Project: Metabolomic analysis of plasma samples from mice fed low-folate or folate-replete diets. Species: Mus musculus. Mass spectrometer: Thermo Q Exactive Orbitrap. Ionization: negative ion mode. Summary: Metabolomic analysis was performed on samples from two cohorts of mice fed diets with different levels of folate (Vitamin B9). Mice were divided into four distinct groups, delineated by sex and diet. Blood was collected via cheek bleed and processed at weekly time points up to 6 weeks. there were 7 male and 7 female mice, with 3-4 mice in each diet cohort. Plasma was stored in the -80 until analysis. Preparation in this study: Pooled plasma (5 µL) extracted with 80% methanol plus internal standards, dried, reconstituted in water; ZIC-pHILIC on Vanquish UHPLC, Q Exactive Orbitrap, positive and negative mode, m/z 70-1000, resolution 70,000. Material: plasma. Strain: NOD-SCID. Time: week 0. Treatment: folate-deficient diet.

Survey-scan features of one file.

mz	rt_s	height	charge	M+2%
166.996	641	1.7e5	-	-
396.958	641	1.6e5	1	-
474.935	641	5.9e4	-	-
206.989	641	5.5e4	-	-
343.980	641	5.1e4	-	-
205.833	643	3.0e5	-	-
105.038	643	8.8e4	-	-
296.123	643	6.5e4	-	-
242.913	643	4.7e4	-	-
274.141	644	3.2e5	1	-
78.959	644	2.3e5	-	-
503.162	644	1.6e5	1	-
422.954	644	6.2e4	-	-
246.028	644	5.7e4	-	-
145.062	644	4.9e4	-	-
372.972	645	2.2e5	-	-
201.052	645	1.8e5	-	-
260.089	645	1.4e5	-	-
468.959	645	1.1e5	-	-
450.949	645	1.1e5	-	-
196.929	645	7.7e4	-	-
219.063	645	6.7e4	-	-
176.943	645	5.4e4	-	-
546.937	645	5.2e4	-	-
264.974	645	4.9e4	-	-
371.975	645	4.7e4	-	-
323.063	645	4.6e4	-	-
312.892	646	5.1e5	1	-
229.012	646	3.8e5	1	-
330.902	646	1.9e5	-	-
284.948	646	1.9e5	-	-
274.003	646	1.6e5	-	-
294.881	646	1.4e5	-	-
239.035	646	1.2e5	-	-
273.098	646	1.1e5	-	-
240.019	646	1.0e5	-	-
338.888	646	9.2e4	-	-
217.120	646	9.0e4	-	-
372.859	646	6.8e4	-	-
245.126	646	6.0e4	-	-
158.944	646	5.9e4	-	-
253.924	646	5.6e4	-	-
236.910	646	4.8e4	-	-
210.008	646	4.6e4	-	-
166.018	646	4.5e4	-	-
330.954	647	2.1e5	-	-
571.042	647	1.7e5	1	-
366.975	647	6.5e4	-	-
374.960	647	5.6e4	-	-
601.140	647	5.1e4	-	-
541.030	647	4.6e4	-	-
296.870	649	3.1e5	-	-
288.997	649	1.4e5	-	-
326.989	649	9.8e4	-	-
261.029	649	9.0e4	-	-
256.910	649	8.5e4	-	-
332.891	649	7.7e4	-	-
454.814	649	6.9e4	-	-
394.847	650	4.4e5	1	-
193.036	650	3.9e5	-	-
259.013	650	1.6e5	-	-
298.024	650	1.2e5	-	-
307.008	650	1.2e5	-	-
255.913	650	1.1e5	-	-
336.876	650	7.7e4	-	-
410.920	650	6.9e4	-	-
552.803	650	6.2e4	-	-
224.024	650	4.7e4	-	-
103.004	651	3.4e5	-	-
474.813	651	2.9e5	1	-
376.836	651	6.4e4	-	-
669.019	651	6.1e4	-	-
259.023	652	2.7e5	1	-
333.060	652	1.7e5	-	-
390.901	652	1.5e5	-	-
335.879	652	1.2e5	-	-
232.903	652	8.1e4	-	-
357.000	652	7.7e4	-	-
314.894	652	7.4e4	-	-
432.857	652	6.3e4	-	-
316.870	652	6.0e4	-	-
554.781	652	5.2e4	-	-
296.895	652	5.0e4	-	-
436.829	653	2.1e5	-	-
135.945	653	1.6e5	-	-
458.854	653	8.9e4	-	-
398.887	653	8.4e4	-	-
632.785	653	7.9e4	-	-
510.862	653	7.1e4	-	-
137.941	653	7.1e4	-	-
652.758	653	6.4e4	-	-
296.983	653	5.8e4	-	-
256.918	653	5.7e4	-	-
532.826	653	5.6e4	-	-
273.008	653	4.2e4	-	-
412.883	654	4.9e5	-	-
139.007	654	3.7e5	-	-
198.918	654	3.6e5	-	-
412.870	654	3.1e5	1	12
534.805	654	2.3e5	-	-
96.977	654	1.1e5	-	-
610.803	654	9.5e4	-	-
178.940	654	7.8e4	-	-
194.938	654	7.6e4	-	-
265.148	654	7.5e4	-	-
378.887	654	7.3e4	-	-
178.885	654	6.3e4	-	-
428.858	654	6.1e4	-	-
194.939	654	5.2e4	-	-
630.820	654	5.0e4	-	-
572.791	654	5.0e4	-	-
538.819	654	4.7e4	-	-
510.846	654	4.6e4	-	-
163.025	656	2.6e5	-	-
454.839	656	1.9e5	-	-
434.865	656	1.6e5	-	-
532.842	656	1.0e5	-	-
360.877	656	9.2e4	-	-
434.852	656	7.9e4	-	-
96.973	656	7.1e4	-	-
299.015	656	6.2e4	-	-
518.820	656	5.9e4	-	-
406.035	656	5.8e4	-	-
654.766	656	5.5e4	-	-
352.891	656	4.9e4	-	-
436.803	656	4.7e4	-	-
168.991	657	1.6e5	-	-
196.895	657	1.4e5	-	-
330.880	657	9.8e4	-	-
221.061	657	9.2e4	-	-
277.033	657	6.7e4	-	-
285.019	657	5.8e4	-	-
556.789	657	5.0e4	-	-
504.012	657	4.4e4	-	-
308.058	658	2.6e5	-	-
321.064	658	6.1e4	-	-
467.092	658	5.5e4	-	-
177.004	658	5.4e4	-	-
105.019	659	3.2e5	-	-
356.862	659	2.1e5	-	-
317.147	659	6.0e4	-	-
237.981	659	5.9e4	-	-
496.795	659	5.5e4	-	-
221.947	659	4.7e4	-	-
275.022	660	2.7e5	-	-
254.937	660	2.2e5	-	-
238.977	660	1.9e5	-	-
71.014	660	1.5e5	-	-
274.026	660	7.5e4	-	-
198.906	660	4.4e4	-	-
272.948	662	1.8e5	-	-
314.894	662	7.7e4	-	-
386.970	662	6.4e4	-	-
136.962	662	5.8e4	-	-
308.993	662	5.7e4	-	-
438.854	662	5.4e4	-	-
316.955	663	2.5e5	-	-
133.019	663	9.1e4	-	-
237.903	663	8.7e4	-	-
230.992	663	6.3e4	-	-
252.974	663	5.7e4	-	-
289.033	663	4.9e4	-	-
189.004	664	1.6e5	-	-
123.902	665	5.6e5	-	-
394.932	665	7.6e4	-	-
315.958	665	6.2e4	-	-
525.994	665	4.4e4	-	-
236.988	666	3.0e5	-	-
336.888	666	2.0e5	-	-
216.917	666	9.3e4	-	-
235.992	666	8.5e4	-	-
280.910	666	8.0e4	-	-
385.115	666	7.1e4	-	-
456.847	666	6.0e4	-	-
136.992	666	5.6e4	-	-
200.987	666	4.6e4	-	-
313.970	667	9.6e4	-	-
314.895	667	4.5e4	-	-
392.858	669	1.4e5	1	-
118.952	669	1.4e5	-	-
358.888	669	1.1e5	-	-
392.943	669	1.1e5	-	-
238.899	669	8.1e4	-	-
220.900	669	7.3e4	-	-
476.822	669	6.9e4	-	-
200.944	669	6.3e4	-	-
416.829	669	4.3e4	-	-
123.902	670	5.5e5	-	-
314.966	670	2.7e5	1	-
374.847	670	2.5e5	1	11
276.896	670	1.4e5	-	-
315.880	670	1.1e5	-	-
424.050	670	1.0e5	-	-
316.877	670	7.6e4	-	-
434.814	670	6.8e4	-	-
258.992	671	2.7e5	1	-
136.950	671	1.3e5	1	-
335.158	671	9.3e4	-	-
421.067	672	2.8e5	1	-
294.881	672	2.4e5	-	-
253.924	672	1.1e5	-	-
372.972	672	8.4e4	-	-
156.936	672	7.1e4	-	-
405.129	672	6.2e4	-	-
238.911	672	5.4e4	-	-
294.906	672	5.1e4	-	-
307.152	673	2.0e5	1	-
235.914	673	1.7e5	1	-
396.855	673	7.5e4	-	-
293.136	673	7.5e4	-	-
356.899	673	6.7e4	-	-
468.846	673	4.9e4	-	-
380.870	673	4.3e4	-	-
230.997	675	1.7e5	1	-
338.888	675	1.2e5	1	-
175.947	675	1.2e5	-	-
236.911	675	9.3e4	-	-
314.889	675	8.3e4	-	-
187.109	675	5.0e4	-	-
330.902	676	4.0e5	1	10
390.869	676	2.8e5	1	-
372.859	676	1.9e5	1	-
313.891	676	1.6e5	-	-
408.880	676	1.5e5	-	-
254.921	676	9.5e4	-	-
348.913	676	7.7e4	-	-
439.098	676	6.9e4	-	-
450.838	676	6.1e4	-	-
198.005	676	5.7e4	-	-
390.954	677	8.8e4	-	-
277.003	677	7.5e4	-	-
486.857	677	5.2e4	-	-
152.927	677	4.9e4	-	-
217.036	677	4.8e4	-	-
260.910	678	9.8e4	-	-
419.012	678	5.1e4	-	-
468.932	678	4.4e4	-	-
328.938	679	2.1e5	-	-
203.104	679	1.4e5	-	-
289.116	679	8.6e4	-	-
135.035	679	7.8e4	1	-
465.948	679	6.7e4	-	-
346.949	679	6.6e4	-	-
298.878	679	5.0e4	-	-
423.023	681	1.8e5	1	-
75.009	681	1.4e5	-	-
422.027	681	4.3e4	-	-
466.944	682	2.7e5	1	5
239.004	682	1.3e5	-	-
309.993	682	6.7e4	-	-
406.915	682	6.3e4	-	-
157.012	682	5.4e4	-	-
152.987	683	3.8e5	-	-
310.989	683	2.5e5	1	-
387.970	683	1.6e5	-	-
228.997	683	1.1e5	-	-
196.929	683	1.1e5	-	-
316.982	683	8.9e4	-	-
223.046	683	8.0e4	-	-
544.921	683	6.6e4	-	-
416.865	683	4.7e4	-	-
123.902	684	5.4e5	-	-
229.047	684	1.7e5	1	-
189.052	684	1.1e5	-	-
403.148	684	7.6e4	-	-
104.035	684	6.1e4	-	-
182.997	685	1.1e5	-	-
262.963	685	7.8e4	-	-
426.891	685	5.2e4	-	-
214.940	685	5.0e4	-	-
176.020	687	9.7e4	-	-
259.083	687	7.2e4	-	-
260.893	687	5.5e4	-	-
241.980	688	2.4e5	-	-
124.008	688	6.4e4	-	-
217.977	688	5.8e4	-	-
340.941	688	4.7e4	-	-
337.001	689	5.6e4	-	-
271.991	689	4.4e4	-	-
259.023	690	5.5e5	1	-
134.865	690	2.2e5	-	-
231.088	690	1.3e5	-	-
194.906	690	1.1e5	-	-
201.136	690	1.1e5	-	-
241.060	690	6.8e4	-	-
175.036	691	1.0e5	-	-
545.042	691	6.6e4	-	-
428.085	692	3.6e5	1	5
447.064	692	2.8e5	1	8
132.030	692	1.4e5	-	-
136.863	692	1.1e5	-	-
304.062	692	7.2e4	-	-
219.136	692	5.4e4	-	-
567.024	692	5.1e4	-	-
140.072	692	4.7e4	-	-
523.058	694	1.2e5	-	-
432.092	694	1.1e5	-	-
469.046	694	9.0e4	-	-
215.057	694	5.7e4	-	-
256.896	694	4.6e4	-	-
246.062	694	4.4e4	-	-
285.073	695	1.1e5	-	-
226.942	695	9.2e4	-	-
383.099	695	5.5e4	-	-
184.986	696	3.8e5	-	-
303.084	696	2.7e5	1	-
306.077	696	1.4e5	1	-
144.031	696	1.3e5	-	-
554.138	696	4.9e4	-	-
366.938	696	4.2e4	-	-
188.020	697	2.8e5	1	-
96.977	697	1.5e5	-	-
367.028	697	4.9e4	-	-
275.089	698	3.2e5	1	-
90.019	698	9.3e4	-	-
390.042	698	6.5e4	-	-
318.095	698	4.9e4	-	-
302.148	700	4.4e5	1	-
296.123	700	5.8e4	-	-
274.141	701	5.5e5	1	-
145.099	701	6.7e4	-	-
886.560	702	1.3e5	1	-
163.074	702	5.6e4	-	-
154.063	703	1.3e5	-	-
238.109	703	1.0e5	-	-
390.982	703	6.9e4	-	-
209.031	704	5.4e5	1	-
125.900	704	2.8e5	-	-
208.935	704	1.5e5	-	-
665.217	704	1.2e5	1	-
289.068	704	9.8e4	-	-
861.556	704	4.3e4	-	-
118.999	706	9.9e4	-	-
371.099	707	3.3e5	1	-
271.058	707	7.0e4	-	-
286.913	707	6.8e4	-	-
885.556	708	2.3e5	-	-
260.126	708	2.0e5	-	-
217.072	708	1.7e5	-	-
149.010	708	1.2e5	-	-
173.958	709	1.7e5	-	-
286.014	709	5.7e4	-	-
298.914	709	5.5e4	-	-
474.844	709	5.1e4	-	-
188.940	709	5.1e4	-	-
174.955	710	1.2e5	-	-
146.046	710	1.2e5	-	-
156.944	710	7.2e4	-	-
237.125	712	2.8e5	-	-
158.944	712	8.0e4	-	-
206.047	712	5.2e4	-	-
232.925	713	4.1e5	-	-
307.152	713	9.8e4	-	-
292.892	714	1.6e5	-	-
224.916	714	7.9e4	-	-
210.932	714	6.4e4	-	-
259.013	714	4.3e4	-	-
199.960	715	4.4e4	-	-
276.932	716	7.4e4	-	-
162.960	716	7.4e4	-	-
176.942	718	9.2e4	-	-
221.952	718	9.1e4	-	-
112.937	718	6.8e4	-	-
220.937	718	4.9e4	-	-
79.957	718	4.8e4	-	-
203.977	719	3.8e5	-	-
205.036	719	2.7e5	1	-
401.110	719	1.6e5	1	-
310.903	719	1.1e5	-	-
200.969	719	9.1e4	-	-
155.947	719	9.0e4	-	-
134.961	719	5.5e4	-	-
228.932	719	5.3e4	-	-
335.903	719	4.7e4	-	-
168.982	720	1.8e5	-	-
136.008	720	1.4e5	-	-
233.925	720	5.9e4	-	-
140.966	720	5.6e4	-	-
280.903	720	5.0e4	-	-
166.975	722	1.6e5	-	-
633.131	722	1.5e5	1	-
236.024	722	1.0e5	-	-
614.152	722	8.9e4	1	45
244.953	722	7.9e4	-	-
322.930	722	5.3e4	-	-
406.903	722	5.3e4	-	-
226.942	722	4.3e4	-	-
305.069	724	2.2e5	2	-
336.899	724	1.6e5	1	19
313.005	724	1.4e5	-	-
639.138	724	1.2e5	1	-
154.015	724	8.2e4	-	-
122.968	724	7.3e4	-	-
655.113	724	6.8e4	-	-
396.866	724	5.7e4	1	-
370.870	724	5.2e4	-	-
661.120	724	4.4e4	-	-
677.095	724	4.4e4	-	-
308.073	725	1.8e5	2	-
189.041	725	5.8e4	-	-
